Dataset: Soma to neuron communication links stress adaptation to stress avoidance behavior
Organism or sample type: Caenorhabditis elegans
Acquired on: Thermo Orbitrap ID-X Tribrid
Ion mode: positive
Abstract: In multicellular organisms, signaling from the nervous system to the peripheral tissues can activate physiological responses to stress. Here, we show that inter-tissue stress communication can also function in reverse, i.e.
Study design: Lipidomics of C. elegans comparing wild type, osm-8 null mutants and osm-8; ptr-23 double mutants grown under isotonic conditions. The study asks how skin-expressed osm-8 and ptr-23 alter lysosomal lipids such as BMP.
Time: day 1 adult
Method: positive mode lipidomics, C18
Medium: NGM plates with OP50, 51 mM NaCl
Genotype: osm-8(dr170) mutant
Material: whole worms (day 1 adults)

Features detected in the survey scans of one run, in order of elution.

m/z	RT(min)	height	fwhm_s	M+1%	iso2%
886.5129	8.66	7.6e5	11	63	24
858.4817	8.66	5.4e5	11	62	25
899.5085	8.66	3.2e5	12	59	33
756.5433	8.66	1.8e5	11	-	-
928.5601	8.66	1.0e5	8	-	-
776.5432	8.68	2.4e5	8	49	-
776.5195	8.68	1.0e5	18	-	-
827.5544	8.71	3.5e5	9	-	-
802.5352	8.73	5.7e5	37	53	-
712.4907	8.73	4.1e5	11	44	-
752.5201	8.73	2.5e5	12	46	-
416.2278	8.73	1.2e5	433	-	-
838.6070	8.76	2.4e5	12	48	-
878.5752	8.78	1.6e5	8	-	-
537.4874	8.78	1.3e5	8	-	-
864.6216	8.81	6.2e5	9	58	-
726.5279	8.81	3.4e5	8	50	-
788.5910	8.81	1.3e5	14	-	-
815.0369	8.83	1.4e5	9	-	-
893.6727	8.83	1.3e5	9	58	-
909.6688	8.83	1.2e5	8	-	-
830.5092	8.86	1.9e5	8	55	-
804.0461	8.86	1.7e5	8	-	-
826.6079	8.86	1.7e5	9	75	-
764.5429	8.86	1.7e5	9	-	-
879.6586	8.86	1.5e5	9	60	-
1158.7177	8.86	1.0e5	9	-	-
888.6220	8.88	1.5e5	6	72	-
896.5384	8.88	1.3e5	11	-	-
764.5191	8.88	1.1e5	6	-	-
852.5511	8.91	2.7e5	8	53	-
762.5635	8.91	2.5e5	9	-	-
711.5412	8.91	1.7e5	8	-	-
818.5689	8.94	9.7e5	17	56	16
692.5221	8.96	5.2e5	11	46	-
732.5444	8.96	4.9e5	23	-	-
724.4908	8.96	2.0e5	9	55	-
698.4990	8.99	1.1e5	6	-	-
327.1413	8.99	1.1e5	35	-	-
334.2223	9.01	3.9e5	35	-	-
352.2329	9.01	3.6e5	30	-	-
814.5589	9.01	1.7e5	8	-	-
654.5302	9.01	1.6e5	6	-	-
502.3007	9.01	1.0e5	29	-	-
421.2624	9.04	1.2e5	84	-	-
765.5392	9.04	1.2e5	17	-	-
788.5220	9.06	7.6e5	9	53	-
466.3008	9.06	1.8e5	30	-	-
826.5589	9.09	6.2e5	8	43	-
662.4753	9.09	4.6e5	9	37	-
790.5353	9.11	5.6e5	11	48	-
329.1569	9.11	1.4e5	33	-	-
700.4907	9.14	4.1e5	12	41	-
750.5065	9.14	3.6e5	11	-	-
847.6027	9.16	4.6e5	8	46	-
348.2380	9.16	3.0e5	32	-	-
740.5189	9.16	1.2e5	17	45	-
386.2900	9.16	1.0e5	40	-	-
778.5360	9.19	6.9e5	11	52	-
814.6070	9.19	2.0e5	9	66	-
424.2540	9.19	1.6e5	27	-	-
534.3270	9.19	1.4e5	30	-	-
410.2747	9.19	1.2e5	27	-	-
426.2696	9.19	1.2e5	27	-	-
436.2902	9.19	1.1e5	32	-	-
885.5482	9.21	5.8e5	8	49	-
930.6060	9.21	3.0e5	8	48	-
434.2746	9.21	2.7e5	164	20	-
478.3008	9.21	2.6e5	29	23	-
625.5189	9.21	2.6e5	9	55	-
522.3271	9.21	1.8e5	29	-	-
928.5903	9.21	1.6e5	8	-	-
476.3215	9.21	1.4e5	35	-	-
520.3475	9.21	1.3e5	35	-	-
452.2852	9.21	1.2e5	24	-	-
536.3428	9.21	1.1e5	35	-	-
480.3166	9.21	1.1e5	36	-	-
907.5302	9.24	4.2e5	9	60	-
712.4909	9.24	3.1e5	9	49	-
402.2485	9.24	2.6e5	435	-	-
438.2695	9.24	2.2e5	29	-	-
304.2118	9.24	1.7e5	40	-	-
482.2958	9.24	1.6e5	26	-	-
538.3220	9.24	1.1e5	27	-	-
409.2629	9.24	1.1e5	33	-	-
504.3530	9.24	1.1e5	33	-	-
586.5405	9.24	1.0e5	6	-	-
458.3110	9.24	9.9e4	36	-	-
522.2907	9.24	9.8e4	94	-	-
578.3532	9.24	9.6e4	32	-	-
787.5588	9.26	1.4e5	6	-	-
790.5589	9.29	3.5e5	8	50	-
404.2278	9.29	2.4e5	440	-	-
390.2849	9.29	1.5e5	32	-	-
738.5068	9.32	5.0e5	9	53	-
647.5120	9.34	1.5e5	8	-	-
441.4664	9.34	1.4e5	8	-	-
854.5664	9.37	5.1e5	9	53	20
890.6381	9.37	1.9e5	8	65	-
407.4246	9.39	5.9e5	8	27	-
